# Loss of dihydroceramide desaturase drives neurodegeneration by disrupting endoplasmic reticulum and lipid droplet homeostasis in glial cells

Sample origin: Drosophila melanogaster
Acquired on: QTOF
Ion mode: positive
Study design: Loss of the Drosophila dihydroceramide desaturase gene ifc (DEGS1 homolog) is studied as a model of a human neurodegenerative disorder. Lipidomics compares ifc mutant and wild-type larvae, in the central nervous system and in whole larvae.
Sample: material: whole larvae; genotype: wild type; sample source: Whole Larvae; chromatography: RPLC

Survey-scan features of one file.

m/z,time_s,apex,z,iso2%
829.483,810,1.8e4,1,15
547.472,810,3.8e4,1,8
807.501,810,1.6e4,1,14
824.528,811,1.9e4,1,-
634.444,813,1.8e4,1,10
702.508,814,5.9e5,1,9
724.489,814,8.0e4,1,11
740.462,814,1.3e4,1,17
521.456,822,1.1e4,1,-
690.507,824,4.9e4,1,11
634.444,829,3.0e4,1,9
850.544,831,4.3e4,1,12
503.371,831,2.3e4,1,8
573.488,831,4.3e4,1,9
855.499,831,2.7e4,1,13
833.517,831,2.7e4,1,15
728.524,836,2.9e5,1,10
750.505,836,3.7e4,1,11
547.472,836,1.4e4,1,9
736.512,837,1.4e4,1,-
631.481,838,1.1e4,1,12
758.497,840,1.3e4,1,14
660.460,842,1.2e4,1,-
754.540,844,3.6e5,1,11
776.520,844,4.6e4,1,13
716.523,845,5.3e4,1,11
503.371,845,3.1e4,1,6
519.345,846,1.6e4,-,-
130.109,849,4.3e4,-,-
102.177,852,2.4e5,-,-
762.528,856,1.9e4,1,-
686.475,856,1.9e4,1,11
573.488,856,1.3e4,1,11
678.508,857,1.2e5,1,9
700.489,857,1.5e4,1,-
876.560,859,1.7e4,1,17
599.503,859,1.4e4,1,11
881.514,859,1.2e4,1,15
529.387,860,1.3e4,1,9
780.555,863,1.6e5,1,12
802.536,865,2.3e4,1,15
479.371,865,1.3e4,1,7
742.533,867,2.1e4,1,12
743.482,867,3.2e4,-,-
726.506,868,5.1e5,1,9
784.510,868,1.5e4,1,14
727.007,869,2.8e4,-,-
1408.039,869,8.9e4,1,34
712.492,869,7.2e4,1,11
1430.020,869,3.5e4,1,39
715.513,869,2.0e4,2,-
704.525,870,8.2e6,1,10
1078.263,870,2.3e4,2,-
1430.522,870,1.2e4,1,13
744.482,872,1.2e4,1,-
742.479,872,7.5e4,-,-
794.492,873,2.8e4,1,11
762.575,873,1.9e4,1,15
811.481,873,1.1e4,1,14
776.232,874,1.3e4,1,60
529.386,875,1.1e4,1,-
102.177,876,2.2e5,-,-
130.109,876,3.4e4,1,-
633.497,879,2.0e4,1,10
821.511,879,1.1e4,-,-
1117.788,881,3.0e4,-,-
742.031,881,1.7e4,1,-
1482.051,882,3.7e4,1,44
730.542,883,1.1e7,1,14
1460.071,883,2.2e5,1,38
1482.553,883,1.6e4,2,-
741.529,883,1.9e4,-,-
549.488,884,3.7e4,1,9
1117.287,884,2.2e4,-,-
1472.558,884,1.6e4,-,-
809.517,884,1.4e4,1,17
826.544,884,1.1e4,-,-
692.523,886,3.4e4,1,10
753.023,888,2.8e4,-,-
1118.290,888,2.2e4,1,-
738.507,889,3.1e4,1,-
500.431,889,3.8e4,1,7
752.522,890,5.6e5,1,10
768.495,890,7.0e4,1,17
820.508,890,2.4e4,-,-
505.387,891,1.3e4,1,-
788.591,893,1.6e4,1,-
704.524,895,3.5e5,1,10
726.505,895,4.1e4,1,13
857.515,895,1.4e4,1,-
102.177,896,1.9e5,-,-
662.477,896,3.4e5,1,8
684.458,896,5.1e4,1,11
130.109,896,2.2e4,-,-
740.520,897,1.7e4,-,-
718.539,897,1.5e5,1,10
794.510,899,5.2e4,1,19
846.523,899,1.2e4,1,18
778.538,900,4.2e5,1,11
779.038,900,1.9e4,-,-
465.394,901,1.1e4,1,-
1534.081,901,1.7e4,1,51
1156.310,901,1.5e4,2,-
767.545,901,1.2e4,2,-
835.533,902,3.2e4,1,14
1157.313,902,1.5e4,1,-
756.557,902,1.0e7,1,14
1512.101,902,1.3e5,1,41
758.698,902,1.1e5,-,-
575.504,902,5.8e4,1,9
500.431,902,4.1e4,1,6
852.560,902,3.6e4,1,14
257.211,902,1.7e4,1,-
760.563,903,4.8e4,-,-
760.514,905,9.6e4,1,11
814.606,905,1.5e4,1,17
549.488,907,3.9e4,1,9
738.528,908,2.7e4,1,-
1444.036,908,1.4e4,1,43
688.492,909,9.4e5,1,9
547.472,909,2.0e4,1,-
710.474,909,9.3e4,1,9
1375.975,909,1.6e4,1,36
789.610,909,1.2e4,1,15
491.410,910,3.3e4,1,8
526.448,910,2.8e5,1,6
283.227,910,5.4e4,1,-
531.403,911,1.8e5,1,6
547.376,911,4.0e4,1,12
718.540,913,3.9e5,1,10
601.519,913,6.4e4,1,9
878.576,913,6.4e4,1,14
861.549,913,4.2e4,1,14
740.521,913,3.5e4,1,11
883.531,913,2.7e4,1,15
820.525,919,4.4e4,1,20
804.553,920,4.5e5,1,12
872.538,920,1.3e4,1,17
782.571,920,4.3e6,1,12
840.622,920,1.3e4,1,20
491.410,922,6.5e4,1,7
808.510,922,1.4e4,1,15
786.530,923,1.0e5,1,11
526.448,923,5.1e5,1,6
531.403,923,3.6e5,1,7
283.227,923,1.5e5,1,2
1039.815,923,2.0e4,1,25
509.420,923,1.9e4,1,7
610.542,923,1.3e4,1,11
547.376,924,6.6e4,1,13
764.544,925,3.1e4,1,-
575.503,925,2.6e4,1,-
744.555,925,3.5e5,1,11
573.488,927,1.7e4,1,-
714.508,928,1.3e6,1,10
736.490,928,1.3e5,1,9
1428.006,928,2.0e4,1,37
815.627,928,1.3e4,1,17
752.462,928,1.4e4,1,18
379.336,929,3.4e4,1,7
758.471,930,1.4e4,1,13
766.537,930,3.6e4,1,13
491.410,933,8.9e4,1,8
519.402,933,3.2e4,1,9
514.447,934,2.5e4,1,-
601.519,934,1.3e4,1,12
516.426,934,1.2e4,-,-
659.512,934,3.0e4,1,11
509.420,934,2.2e4,1,9
531.403,935,6.3e5,1,6
526.448,935,4.4e5,1,6
283.227,935,1.8e5,1,2
547.376,935,9.2e4,1,12
790.559,935,2.1e4,1,-
610.541,935,1.7e4,1,-
1039.815,935,6.4e4,1,23
130.109,937,5.2e4,1,-
85.101,937,1.2e4,-,-
102.177,940,2.3e5,-,-
706.538,942,6.3e4,1,10
728.520,942,1.3e4,1,-
770.570,943,9.8e4,1,12
792.551,943,1.9e4,1,14
740.524,945,2.3e5,1,10
762.505,945,4.2e4,1,11
530.454,946,2.0e4,1,11
490.462,946,1.7e4,1,7
784.487,946,1.1e4,1,15
519.402,946,1.0e5,1,7
514.447,946,2.4e4,1,-
535.376,946,2.3e4,1,14
702.507,950,1.3e4,1,-
772.513,950,1.1e4,-,-
755.039,951,3.1e4,-,-
732.558,953,1.0e7,1,13
734.694,953,8.7e4,-,-
1486.584,953,1.8e4,2,-
1464.102,954,1.3e5,1,39
1486.083,954,4.0e4,1,42
743.545,955,2.7e4,2,-
